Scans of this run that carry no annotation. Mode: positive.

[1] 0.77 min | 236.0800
         m/z  intensidade
-------------------------
    133.0163            3
    149.0114           85
    162.0430          100
    176.0588            5
    177.0668           12
    192.0902            9
    236.0804           37

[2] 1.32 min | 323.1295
         m/z  intensidade
-------------------------
     70.0648            5
     95.0603            3
     98.9923            2
    100.0760            2
    134.0962            7
    136.0766            3
    177.0408           35
    194.0671           26
    195.0512          100
    223.1073            3

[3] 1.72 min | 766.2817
         m/z  intensidade
-------------------------
    209.1062            3
    209.1266           13
    240.0567            4
    253.0857            4
    253.1159          100
    262.0381            4
    263.0459            6
    265.0234            4
    307.0366            8
    324.0397            4
    325.0463           61
    366.0715            7
    392.0883           38
    449.1482            9
    492.1650           61
    536.1564           16
    537.1578            6
    705.7109            3

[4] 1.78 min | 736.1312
         m/z  intensidade
-------------------------
     97.0296           10
    125.1292            4
    136.0638          100
    148.1314            4
    232.0876           15
    234.8519            4
    348.0763           16
    428.0444           41
    524.0618            9
    542.0700            7
    548.1111            6

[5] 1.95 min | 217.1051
         m/z  intensidade
-------------------------
     70.0654           22
     72.0810           19
    100.0760            7
    214.0987            6
    217.1031          100

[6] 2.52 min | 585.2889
         m/z  intensidade
-------------------------
     74.9419            2
    129.1021            4
    164.8769            1
    185.0919            7
    199.1073            5
    213.0871           21
    217.1185          100
    314.1354            3
    332.1446            4
    394.9906            2
    429.1992           30

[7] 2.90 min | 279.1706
         m/z  intensidade
-------------------------
     98.9560            2
    119.0738            4
    134.0974          100
    148.1002            2
    149.0245            9
    174.0392            2
    201.0487            3
    219.0588           34
    246.2659            2
    269.2457            2

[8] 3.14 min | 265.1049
         m/z  intensidade
-------------------------
     55.0542           14
     72.0806          100
    120.0808           14
    166.0869            4

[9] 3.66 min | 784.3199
         m/z  intensidade
-------------------------
    116.0703            6
    119.9492            2
    199.0897            4
    213.1237          100
    229.0648           19
    292.7531            3
    312.6797            4
    328.1340           38
    356.1276           16
    572.2068           11

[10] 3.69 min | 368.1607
         m/z  intensidade
-------------------------
     99.8604            6
    136.0765          100
    188.0721           48
    205.0977           10
    226.2034            6

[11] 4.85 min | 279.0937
         m/z  intensidade
-------------------------
    120.0809            8
    135.9995            5
    149.0118            5
    149.0241           28
    219.0588          100
    279.0961           85

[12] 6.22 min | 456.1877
         m/z  intensidade
-------------------------
    121.1351            4
    123.1167           12
    156.9777          100
    242.0672           39
    253.2794            5
    278.8609            5

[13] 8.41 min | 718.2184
         m/z  intensidade
-------------------------
     95.0867            8
    142.8576            5
    209.1950            6
    268.8965            6
    305.9042           41
    306.9120           45
    319.9199            6
    323.9153           34
    324.9238           17
    339.2953          100
    341.8654            5
    361.9307           39
    379.9411           17
    487.3226            5
    490.1859            6
    545.5496            5
    626.1784            8
    640.7643            5

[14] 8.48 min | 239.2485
         m/z  intensidade
-------------------------
     89.0354            6
     89.0594           18
     94.0287           12
    101.9374            7
    205.0471            6
    239.2486          100

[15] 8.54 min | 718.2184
         m/z  intensidade
-------------------------
     83.0865            5
    223.0561            4
    267.8874            5
    268.8929            5
    288.9000            8
    305.9042           58
    306.9122           74
    319.9179            4
    323.9159           16
    324.9231            6
    327.8890            4
    339.2951          100
    361.9309           47
    379.9442           12
    435.9696            6
    444.0248            5
    472.1734            7
    626.1813           14

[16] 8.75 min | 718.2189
         m/z  intensidade
-------------------------
     95.0863            4
    135.1184            4
    250.8828            4
    267.8878            7
    268.8952            4
    288.9005            4
    289.9092            4
    305.9048           61
    306.9123           65
    319.9211            7
    323.9152           23
    324.9249            8
    339.2953          100
    361.9315           52
    379.9429           18
    472.1758           10
    484.7708            4
    626.1868           10

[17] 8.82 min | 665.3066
         m/z  intensidade
-------------------------
     79.0541            1
     81.0698            3
     83.0854            2
     95.0854            3
     97.1011            2
     98.9841            7
    109.1008            2
    155.0103           18
    156.0135            1
    173.0210            3
    211.0364            3
    229.0475            4
    234.9774            2
    247.0578            3
    291.0042            3
    339.2896           30
    340.2926          100
    476.2806            2

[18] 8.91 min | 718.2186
         m/z  intensidade
-------------------------
     83.0863            3
     95.0863            3
     97.1026            4
    133.0878            3
    267.8903            3
    268.8969            8
    289.9081            5
    305.9043           42
    306.9121           58
    319.9172            5
    323.9154           38
    324.9232           21
    339.2953          100
    361.9312           42
    379.9427           18
    435.9648            4
    472.1725            3
    626.1817           12

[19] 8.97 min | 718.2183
         m/z  intensidade
-------------------------
    123.1190            4
    267.8904            4
    268.8970            9
    289.9102            6
    305.9070           40
    306.9142           61
    319.9209            6
    323.9174           35
    324.9249           17
    339.2460            6
    339.2973          100
    348.9225            4
    361.9336           47
    362.9417            4
    379.9445           19
    472.1759            6
    490.1838            4
    626.1865           13

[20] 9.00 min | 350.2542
         m/z  intensidade
-------------------------
     77.0416            5
     87.0622           22
     91.0208           15
    105.0728           50
    107.0521            6
    109.0312           20
    115.0568            4
    115.0937           75
    117.0727            7
    133.0502            3
    133.1042           98
    135.0834           22
    143.0886           63
    156.1204            9
    171.1200          100
    218.1590            7

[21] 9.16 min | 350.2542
         m/z  intensidade
-------------------------
     87.0624           23
     91.0209           11
     93.0361            3
     96.9240            3
    103.0576            4
    105.0729           52
    107.0523            5
    109.0314           18
    115.0937           80
    117.0728            6
    121.0673            4
    128.0893            4
    133.1042           94
    135.0835           22
    143.0886           60
    156.1205            8
    171.1199          100
    218.1575            4

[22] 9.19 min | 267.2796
         m/z  intensidade
-------------------------
     55.0545           15
     67.0545           21
     69.0700            8
     79.0544           10
     81.0702           16
     83.0860           11
     91.0546           10
     93.0703           11
     95.0862           19
     99.0923           11
    107.0859            7
    109.1016           11
    119.0861           13
    121.1017           10
    123.0798           21
    124.0875           18
    137.0965            8
    267.2818          100

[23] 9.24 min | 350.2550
         m/z  intensidade
-------------------------
     62.9086            5
     87.0624           24
     91.0208           14
     99.1082            7
    105.0730           47
    106.9488            6
    107.0526            6
    109.0315           18
    115.0938           71
    133.1045           90
    135.0837           17
    143.0889           61
    156.1209            7
    171.1203          100
    180.8730            6
    212.0774            6
    306.8148            6

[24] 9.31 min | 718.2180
         m/z  intensidade
-------------------------
     89.0614           52
    115.9661            6
    133.0887           35
    177.1158            6
    305.9063           59
    306.9140           70
    319.9232            7
    323.9169           19
    327.2092            8
    339.2972          100
    361.9337           50
    371.2311            8
    379.9412           14
    404.9740            7
    472.1771           11
    492.6890            7
    503.3142            7
    626.1819           15

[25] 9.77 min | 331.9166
         m/z  intensidade
-------------------------
     91.0542          100
    240.2406            2
    240.2685           33

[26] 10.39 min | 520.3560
         m/z  intensidade
-------------------------
     89.0600            9
    171.0373            5
    210.2255            6
    251.0490           18
    276.7987            5
    307.1122           49
    311.7435            6
    329.7467            5
    363.1752          100
    419.2389           34
    475.3005           16
    503.2332            5
    520.3536            6

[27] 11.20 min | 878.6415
         m/z  intensidade
-------------------------
    117.0916            4
    131.0710            9
    133.0868          100
    175.0984            5
    177.1136           24
    221.1402            6
    265.1660            3
    283.1783            4
    309.1935            4
    353.2204            3
    371.2303            2
    415.2582            2
    441.2704            3
    459.2842            2
    591.3589            2
    635.3809            2
    679.4173           28
    878.6491           22

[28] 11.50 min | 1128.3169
         m/z  intensidade
-------------------------
    149.0451           52
    221.0853           64
    225.0437           46
    239.0958           49
    281.0526           35
    285.0110           27
    299.0632           83
    300.0639           25
    341.0189           22
    355.0709          100
    356.0715           40
    357.0685           31
    359.0296           55
    360.0302           23
    361.0275           21
    429.0907           40
    430.0907           21
    431.0889           25

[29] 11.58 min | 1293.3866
         m/z  intensidade
-------------------------
    149.0450           29
    223.0652           12
    225.0443           16
    268.9789           15
    281.0520           20
    285.0108           55
    299.0635           47
    300.0637           18
    341.0179           14
    355.0702          100
    356.0714           42
    357.0687           29
    359.0290           49
    360.0306           20
    371.1015           25
    429.0901           28
    430.0901           13
    559.5234           10

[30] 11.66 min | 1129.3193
         m/z  intensidade
-------------------------
    149.0451           53
    167.0557           19
    221.0850           63
    222.0864           15
    225.0434           45
    239.0954           53
    240.0962           15
    281.0521           35
    285.0104           32
    299.0625           80
    300.0631           25
    341.0179           19
    355.0699          100
    356.0707           43
    359.0284           61
    360.0295           24
    429.0889           50
    430.0897           33

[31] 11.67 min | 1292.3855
         m/z  intensidade
-------------------------
    121.9616            4
    149.0450           15
    223.0650            7
    225.0432           15
    239.0963            5
    247.9424            5
    268.9788            8
    281.0522           18
    285.0103           34
    299.0624           36
    324.9869            6
    341.0187           26
    355.0703          100
    359.0284           51
    371.1015           24
    429.0897           29
    445.1222            9
    877.8697            5

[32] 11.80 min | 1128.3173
         m/z  intensidade
-------------------------
    149.0450           51
    167.0557           19
    221.0847           67
    225.0432           42
    227.0224           16
    239.0954           57
    281.0520           38
    285.0102           31
    299.0623           88
    300.0629           31
    341.0184           22
    355.0696          100
    356.0704           46
    359.0281           57
    360.0285           26
    415.0366           16
    429.0890           48
    430.0890           30

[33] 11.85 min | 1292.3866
         m/z  intensidade
-------------------------
    149.0444           21
    167.0553            6
    223.0639            9
    225.0433           13
    227.0205            6
    268.9776           16
    281.0512           22
    285.0101           42
    299.0622           39
    324.9882            7
    341.0179           20
    344.9775            6
    355.0695          100
    359.0284           52
    371.1009           26
    415.0350            8
    429.0886           33
    445.1191           11

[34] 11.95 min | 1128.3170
         m/z  intensidade
-------------------------
    149.0448           39
    167.0556           15
    221.0847           61
    225.0432           41
    227.0223           12
    239.0952           45
    281.0518           35
    285.0102           29
    295.1038           11
    299.0621           75
    341.0180           22
    344.9762           16
    355.0696          100
    359.0282           61
    415.0372           17
    418.9948           10
    429.0887           57
    503.1078            9

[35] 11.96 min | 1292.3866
         m/z  intensidade
-------------------------
    149.0449           18
    225.0433           14
    268.9792           17
    281.0516           21
    285.0107           48
    286.0110            9
    299.0627           44
    300.0630           13
    341.0193           16
    342.0192           10
    355.0704          100
    356.0716           31
    359.0291           63
    360.0289           16
    371.1026           26
    372.1028            9
    429.0907           30
    430.0900           13

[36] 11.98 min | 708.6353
         m/z  intensidade
-------------------------
     87.0449            6
     89.0608           74
    117.0922            3
    133.0879           55
    177.1149            9
    195.1243            3
    221.1410            4
    239.1513            5
    283.1790            5
    327.2068           51
    383.1490            9
    439.2109           38
    495.2744          100
    550.5165            3
    551.3387           57
    607.4019           44
    663.4650           34
    708.6420           13

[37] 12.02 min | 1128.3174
         m/z  intensidade
-------------------------
    149.0450           63
    167.0555           21
    221.0848           68
    225.0434           49
    239.0954           59
    281.0522           35
    285.0104           30
    299.0623           87
    300.0632           28
    341.0186           23
    355.0700          100
    356.0705           43
    357.0682           37
    359.0286           63
    360.0288           24
    429.0892           46
    430.0895           26
    431.0874           25

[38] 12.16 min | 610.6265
         m/z  intensidade
-------------------------
     89.0595            2
    281.2961           39
    282.2805           89
    283.2834           92
    299.3066           45
    300.3099           40
    309.3276           36
    310.3133           80
    311.3147          100
    327.3379           36
    328.2950            1
    328.3413           40
    548.5629            2
    565.5690            4
    566.5721           73

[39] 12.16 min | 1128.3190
         m/z  intensidade
-------------------------
    149.0448           56
    167.0555           20
    221.0846           69
    222.0854           16
    225.0430           45
    239.0950           56
    281.0519           35
    285.0096           34
    299.0618           87
    300.0628           33
    341.0178           23
    355.0693          100
    356.0698           48
    359.0278           61
    360.0281           29
    415.0366           17
    429.0883           55
    430.0889           31

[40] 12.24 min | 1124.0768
         m/z  intensidade
-------------------------
    110.0468            2
    559.5184          100
    560.5220           90
    587.5504           99
    588.5538          100

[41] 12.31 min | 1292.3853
         m/z  intensidade
-------------------------
    149.0445           17
    167.0549            5
    221.0855            6
    223.0639            6
    225.0429           10
    227.0222            5
    268.9780           17
    281.0520           18
    285.0098           40
    299.0619           44
    324.9875            4
    341.0176           17
    344.9753            6
    355.0695          100
    359.0280           62
    371.1006           24
    429.0881           26
    445.1190            8

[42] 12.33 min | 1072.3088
         m/z  intensidade
-------------------------
    149.0450           17
    221.0842            7
    223.0630           11
    225.0430           11
    227.0213            6
    268.9789           14
    281.0528           18
    285.0105           38
    299.0626           36
    324.9856            6
    341.0180           16
    355.0700          100
    359.0287           59
    371.1021           29
    415.0376            6
    429.0898           29
    445.1223           11
    503.1039            5

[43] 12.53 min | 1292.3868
         m/z  intensidade
-------------------------
    149.0445           15
    167.0550            6
    221.0844            5
    223.0639            8
    225.0424           12
    268.9784           18
    281.0518           20
    285.0098           47
    299.0620           45
    303.0213            6
    341.0177           17
    344.9746            5
    355.0696          100
    359.0280           58
    371.1009           22
    415.0390            5
    429.0883           31
    445.1217            8

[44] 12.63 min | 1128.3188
         m/z  intensidade
-------------------------
    149.0447           43
    167.0554           14
    221.0843           56
    225.0428           41
    227.0219           12
    239.0948           46
    268.9783            8
    281.0515           34
    285.0099           27
    295.1041           11
    299.0619           70
    341.0178           21
    344.9760           13
    355.0694          100
    359.0279           57
    415.0362           18
    418.9953            9
    429.0883           57

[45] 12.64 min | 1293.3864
         m/z  intensidade
-------------------------
    149.0445           21
    167.0553            8
    225.0431           13
    268.9778           14
    281.0511           25
    285.0096           53
    286.0110           13
    299.0617           47
    300.0629            9
    341.0184           21
    355.0694          100
    356.0701           37
    359.0280           60
    360.0281           20
    371.1005           22
    429.0887           31
    430.0900           14
    445.1194            8

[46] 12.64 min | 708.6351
         m/z  intensidade
-------------------------
     85.1020            5
     87.0452            7
     89.0608           79
    117.0925           19
    131.0715            3
    133.0878           48
    151.0984            4
    177.1148           11
    195.1242            6
    221.1419            5
    239.1503            4
    327.2068           15
    383.1467           10
    439.2111           38
    495.2741          100
    551.3380           58
    607.4015           42
    663.4648           31

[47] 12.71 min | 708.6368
         m/z  intensidade
-------------------------
     85.1021            5
     87.0457            8
     89.0545           10
     89.0614           74
    117.0934           14
    133.0887           42
    151.0991            3
    177.1164           11
    195.1267            6
    221.1421            4
    239.1545            6
    327.2087           17
    383.1501            9
    439.2133           35
    495.2780          100
    551.3419           53
    607.4057           40
    663.4692           33

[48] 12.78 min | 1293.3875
         m/z  intensidade
-------------------------
    149.0445           21
    225.0428           14
    268.9784           14
    281.0516           21
    285.0100           49
    286.0106           10
    299.0620           43
    300.0629           12
    341.0182           18
    355.0697          100
    356.0705           37
    357.0678           24
    359.0283           56
    360.0291           22
    361.0259           17
    371.1007           21
    429.0885           26
    430.0898           10

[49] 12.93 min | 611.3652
         m/z  intensidade
-------------------------
     89.0592            4
    281.2955            5
    282.2789           10
    283.2823            7
    299.3053            5
    300.3082            3
    309.3265            4
    310.3115            8
    311.3137            9
    327.3384            3
    328.3394            4
    356.0704            4
    387.1143           15
    443.1770           40
    499.2394          100
    555.3022           26
    566.5698            7
    611.3677           10

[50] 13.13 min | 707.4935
         m/z  intensidade
-------------------------
     89.0604            2
    109.0778            1
    243.7398            1
    383.1486            3
    384.0996            1
    384.1506            3
    439.2113           14
    440.2141           16
    495.2742           28
    496.2779           42
    498.3604            1
    551.3381           12
    552.3420           27
    607.4007            8
    608.4055           26
    663.4672            4
    664.4686           22
    707.5034          100

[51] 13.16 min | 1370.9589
         m/z  intensidade
-------------------------
    327.0777            3
    383.1403            6
    439.2033           29
    495.2659          100
    551.3286           66
    607.3912           64
    663.4532          100
    708.5112           18

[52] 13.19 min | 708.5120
         m/z  intensidade
-------------------------
     89.0608            1
    327.0844            2
    383.1475            9
    439.1364            1
    439.2114           37
    495.1037            1
    495.1490            3
    495.1890            3
    495.2748          100
    551.1870            1
    551.2340            1
    551.3389           60
    607.2310            1
    607.2864            1
    607.4023           47
    663.4656           38
    708.5121            3

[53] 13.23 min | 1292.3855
         m/z  intensidade
-------------------------
    149.0445           17
    167.0551            6
    223.0638            8
    225.0428           11
    268.9784           17
    281.0519           17
    285.0099           49
    299.0621           45
    303.0203            5
    324.9874            6
    341.0179           17
    355.0696          100
    359.0282           63
    371.1006           24
    373.0821            4
    415.0381            5
    429.0892           31
    445.1212            9

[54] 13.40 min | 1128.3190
         m/z  intensidade
-------------------------
    149.0448           65
    221.0847           72
    225.0430           48
    239.0951           55
    281.0516           40
    285.0102           31
    299.0621           84
    300.0628           27
    301.0600           22
    341.0179           21
    355.0697          100
    356.0705           41
    357.0677           38
    359.0284           58
    360.0290           23
    429.0889           49
    430.0896           25
    431.0872           24

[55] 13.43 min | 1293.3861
         m/z  intensidade
-------------------------
    149.0445           23
    225.0428           15
    268.9783           20
    281.0519           23
    285.0099           55
    286.0102           15
    299.0620           44
    300.0629           17
    341.0180           25
    355.0695          100
    356.0704           35
    357.0679           25
    359.0282           55
    360.0289           17
    361.0257           15
    371.1003           26
    429.0892           31
    430.0902           12

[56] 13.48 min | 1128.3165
         m/z  intensidade
-------------------------
    149.0449           44
    167.0555           14
    221.0846           59
    225.0431           41
    227.0223           14
    239.0951           46
    268.9785            8
    281.0517           36
    285.0102           30
    295.1035           10
    299.0621           79
    341.0179           22
    344.9759           17
    355.0695          100
    359.0281           57
    415.0369           17
    418.9951           12
    429.0883           58

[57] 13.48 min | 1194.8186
         m/z  intensidade
-------------------------
    149.0608            6
    163.1131           19
    205.1235            7
    219.1764           65
    415.1788           18
    471.2418            6
    563.2328          100
    563.3220            6
    619.2963           55
    675.3589           57
    729.2962           33
    731.4223           58
    785.3608           23
    787.4817           24
    841.4141            8
    843.5433           17
    897.4871            6
    899.6129           21

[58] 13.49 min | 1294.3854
         m/z  intensidade
-------------------------
    149.0444           22
    225.0430           16
    268.9782           24
    281.0511           23
    285.0099           56
    286.0102           14
    299.0617           53
    300.0627           14
    341.0179           22
    355.0694          100
    356.0702           39
    357.0677           27
    359.0281           58
    360.0286           21
    361.0264           17
    371.1007           28
    429.0885           29
    430.0905           12

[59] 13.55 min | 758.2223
         m/z  intensidade
-------------------------
     91.0569           10
    149.0446           40
    167.0555           17
    221.0844           24
    225.0426           15
    227.0232            6
    239.0953           21
    281.0518           52
    285.0098           12
    299.0621          100
    341.0184           20
    344.9767           18
    355.0698           33
    359.0284           54
    415.0372           29
    418.9944            5
    429.0890           30
    503.1079           22

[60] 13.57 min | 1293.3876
         m/z  intensidade
-------------------------
    149.0447           18
    225.0430           14
    268.9786           15
    281.0518           18
    285.0099           47
    286.0106           14
    299.0621           46
    300.0631           12
    341.0181           19
    355.0697          100
    356.0706           35
    357.0682           22
    359.0284           53
    360.0286           18
    361.0269           14
    371.1009           25
    429.0889           28
    430.0898           14

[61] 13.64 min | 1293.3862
         m/z  intensidade
-------------------------
    149.0448           19
    223.0641            9
    225.0428           16
    268.9784           17
    281.0516           22
    285.0099           56
    286.0099           13
    299.0618           46
    300.0625           13
    341.0175           21
    355.0694          100
    356.0698           42
    359.0279           56
    360.0284           21
    371.1006           24
    372.1010           10
    429.0882           28
    430.0887           17

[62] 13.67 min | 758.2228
         m/z  intensidade
-------------------------
    149.0449           48
    167.0554           22
    221.0850           35
    225.0441           21
    239.0957           18
    281.0521           43
    282.0530           29
    299.0629          100
    300.0629           54
    344.9768           15
    355.0699           27
    356.0710           19
    359.0291           44
    360.0302           37
    415.0383           22
    416.0386           22
    430.0908           25
    504.1085           18

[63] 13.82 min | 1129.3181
         m/z  intensidade
-------------------------
    149.0447           55
    167.0554           21
    221.0844           66
    222.0850           15
    225.0429           45
    239.0949           47
    281.0514           36
    285.0098           32
    299.0618           80
    300.0627           25
    341.0174           22
    355.0692          100
    356.0700           46
    359.0277           64
    360.0280           27
    415.0357           17
    429.0880           51
    430.0891           30

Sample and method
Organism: Amycolatopsis japonicum
Instrument: Orbitrap ID-X
Preparation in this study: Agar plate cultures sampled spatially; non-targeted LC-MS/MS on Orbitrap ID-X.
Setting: agar plate
Genotype: EDDS gene deletion mutant
Project: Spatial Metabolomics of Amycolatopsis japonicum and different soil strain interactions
